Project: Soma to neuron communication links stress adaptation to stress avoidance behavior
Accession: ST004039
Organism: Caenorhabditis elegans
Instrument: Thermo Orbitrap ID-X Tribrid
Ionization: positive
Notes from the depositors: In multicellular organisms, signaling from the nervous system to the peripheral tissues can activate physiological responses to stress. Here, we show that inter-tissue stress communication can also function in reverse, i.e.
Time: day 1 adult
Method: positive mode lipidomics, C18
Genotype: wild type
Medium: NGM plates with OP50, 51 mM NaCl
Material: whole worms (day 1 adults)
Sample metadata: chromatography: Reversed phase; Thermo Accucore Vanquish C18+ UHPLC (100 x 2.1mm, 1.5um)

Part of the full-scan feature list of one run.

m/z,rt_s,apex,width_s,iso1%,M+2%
298.0966,37,2.3e6,6,-,-
344.2277,39,2.5e6,6,12,104
388.2539,39,2.4e6,6,22,-
432.2800,39,2.2e6,6,24,-
476.3062,39,1.7e6,6,23,-
284.1603,39,1.5e6,6,-,-
300.2015,39,1.5e6,6,-,-
399.1548,39,1.4e6,6,-,-
327.2011,39,1.2e6,6,-,-
520.3323,39,1.2e6,8,34,-
308.1338,39,9.9e5,6,-,-
503.3197,39,9.6e5,11,-,-
564.3587,39,8.4e5,6,36,-
574.2859,39,8.1e5,5,-,-
291.1073,39,6.3e5,6,-,-
371.2274,39,5.6e5,6,-,-
818.3585,39,5.5e5,6,-,-
257.1971,39,5.2e5,6,-,-
608.3850,39,5.1e5,6,37,-
415.2299,39,4.8e5,8,-,-
328.2328,39,4.3e5,9,-,-
295.2126,39,4.2e5,5,-,-
486.2653,39,4.2e5,6,-,-
652.4107,39,3.6e5,6,-,-
253.1645,39,3.5e5,6,-,-
377.1453,39,3.4e5,6,-,-
419.1447,39,3.3e5,11,-,-
446.2381,39,2.9e5,6,-,-
279.1954,39,2.8e5,8,-,-
520.2750,39,2.7e5,5,-,-
282.0970,39,2.6e5,6,-,-
265.1796,39,2.5e5,5,-,-
284.0988,39,2.3e5,8,-,-
293.2110,39,2.2e5,5,-,-
259.1283,39,2.2e5,12,-,-
560.3425,39,2.0e5,5,-,-
696.4371,39,2.0e5,6,-,-
416.2271,40,9.6e5,8,24,-
331.2702,40,5.5e5,6,-,-
350.1806,40,2.7e5,11,-,-
562.3208,40,2.5e5,8,-,-
460.3267,40,2.0e5,11,-,-
305.1569,42,1.5e6,8,18,-
267.2429,42,1.3e6,8,-,-
349.1830,42,9.8e5,8,-,-
361.2412,42,9.6e5,14,-,-
261.1307,42,8.5e5,8,-,-
477.3796,42,8.1e5,6,-,-
541.3272,42,7.3e5,6,-,-
393.2092,42,6.4e5,8,-,-
356.2695,42,5.3e5,5,-,-
255.2430,42,4.5e5,6,-,-
257.2222,42,4.0e5,11,-,-
253.2274,42,3.9e5,9,-,-
437.2353,42,3.9e5,8,-,-
481.2616,42,3.5e5,8,-,-
262.2375,42,3.1e5,6,-,-
585.3530,42,2.4e5,6,-,-
477.2925,42,2.1e5,9,-,-
273.2171,42,2.0e5,12,-,-
518.3110,43,2.0e6,6,35,-
514.3160,43,1.9e6,8,27,-
513.2956,43,1.7e6,6,31,-
321.1308,43,1.6e6,6,-,-
453.2092,43,1.1e6,6,-,-
277.1047,43,9.7e5,8,-,-
602.3686,43,5.5e5,9,40,-
385.3424,43,4.2e5,14,-,-
328.2116,43,3.8e5,9,-,-
258.1698,43,2.4e5,17,-,-
266.1474,45,2.6e6,6,-,-
305.1359,45,2.4e6,8,-,-
289.1620,45,2.1e6,6,-,-
252.1317,45,2.0e6,6,-,-
272.1966,45,1.5e6,8,-,-
268.1057,45,1.2e6,6,-,-
280.1630,45,1.2e6,6,-,-
270.2039,45,9.9e5,8,-,-
329.0631,45,5.7e5,8,-,-
343.1295,45,3.8e5,5,-,-
274.2011,45,3.4e5,20,-,-
295.1522,45,2.6e5,8,-,-
354.1674,46,1.3e6,6,-,-
585.3743,46,1.2e6,6,-,-
308.1338,46,9.6e5,9,-,-
267.1801,46,9.0e5,6,-,-
314.2325,46,9.0e5,8,-,-
272.2582,46,9.0e5,6,-,-
313.0893,46,8.1e5,8,18,-
265.1958,46,7.9e5,6,-,-
271.2379,46,5.6e5,11,-,-
258.2426,46,4.8e5,8,-,-
285.2535,46,3.4e5,9,-,-
314.1960,46,3.3e5,12,-,-
295.2377,46,2.7e5,11,-,-
482.2359,46,2.5e5,11,-,-
269.1376,46,2.3e5,37,-,-
285.2171,46,2.1e5,18,-,-
283.2378,46,2.0e5,15,-,-
362.7588,48,2.2e6,6,36,-
